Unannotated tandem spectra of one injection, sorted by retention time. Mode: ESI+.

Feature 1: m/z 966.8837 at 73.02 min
main peaks (>10%): 949.989; 619.723; 709.750; 683.773; 681.668; 599.691; 684.784; 667.743; 710.702; 627.701; 600.726
other peaks (<10%): 949.088; 682.671; 685.788; 628.753; 653.642; 711.812; 639.764; 656.753

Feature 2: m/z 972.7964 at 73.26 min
main peaks (>10%): 651.671; 649.654; 675.811; 650.735; 956.079; 955.094
other peaks (<10%): 716.744; 701.811; 644.688; 643.747; 687.737; 652.324; 673.782

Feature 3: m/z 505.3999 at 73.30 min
main peaks (>10%): 487.451; 496.898; 488.298; 445.338; 191.191; 459.544
other peaks (<10%): 447.525; 417.083; 281.048; 470.441; 463.474; 429.385; 326.393; 351.425; 428.376; 446.202; 283.204; 205.227; 461.434

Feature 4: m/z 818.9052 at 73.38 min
main peaks (>10%): 818.905; 562.628; 800.895; 506.566; 590.659
other peaks (<10%): 534.597; 296.331; 566.622; 184.073; 548.612; 352.394; 324.363; 268.300

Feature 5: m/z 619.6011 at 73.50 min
main peaks (>10%): 363.411; 345.421; 601.714; 391.469; 373.447; 297.362; 281.323; 307.304; 265.322
other peaks (<10%): 219.205; 137.109; 135.127; 602.736; 151.146; 601.079; 205.244; 369.391; 233.254; 177.089; 349.358; 155.170; 323.384

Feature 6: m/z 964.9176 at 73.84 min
main peaks (>10%): 691.753; 665.748; 578.732; 579.609; 664.737; 690.781; 663.716; 948.030; 577.708; 693.756; 689.901; 607.688; 550.604; 662.933; 677.834; 947.260; 692.801
other peaks (<10%): 551.662; 606.656; 705.861; 565.717; 719.952

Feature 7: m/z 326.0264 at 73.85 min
main peaks (>10%): 266.990; 224.979; 266.006
other peaks (<10%): 223.978

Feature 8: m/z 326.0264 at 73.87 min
main peaks (>10%): 266.016; 267.103; 308.280; 309.297; 284.098
other peaks (<10%): 291.317; 290.237; 127.087; 280.226; 183.160; 268.108; 282.989; 212.128; 153.099

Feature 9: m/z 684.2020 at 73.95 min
main peaks (>10%): 341.017; 359.029; 355.070; 221.084; 429.088; 149.045; 225.042; 281.051; 239.095; 400.984; 299.060; 285.010; 207.033
other peaks (<10%): 474.997; 569.402; 147.066; 266.999; 223.063

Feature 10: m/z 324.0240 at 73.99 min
main peaks (>10%): 264.047; 306.300; 265.025; 307.282; 305.321; 266.009; 282.248; 288.347; 289.290
other peaks (<10%): 277.342; 268.277; 283.149; 169.077; 246.184; 95.054; 261.300

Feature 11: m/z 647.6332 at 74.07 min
main peaks (>10%): 391.411; 373.387; 629.675; 352.409

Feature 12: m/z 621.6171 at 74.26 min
main peaks (>10%): 603.555; 604.477; 561.521; 427.163; 565.402; 327.358; 309.322; 533.279; 534.579; 605.546; 347.382; 557.570; 253.120
other peaks (<10%): 257.243; 549.515; 517.725; 563.498; 585.930; 548.676; 297.320; 589.996; 520.140

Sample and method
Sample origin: Homo sapiens
MS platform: LTQ Orbitrap Velos
Treatment: icMERS-CoV infection
Material: Calu-3 2B4 cells
Time: 12 hours
Method: lipidomics, positive mode
Title: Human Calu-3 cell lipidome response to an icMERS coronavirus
